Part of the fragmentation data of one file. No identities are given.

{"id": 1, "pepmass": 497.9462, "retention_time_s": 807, "ions": {"497.9466": 999, "168.9892": 14, "118.9920": 7, "477.9399": 6}}
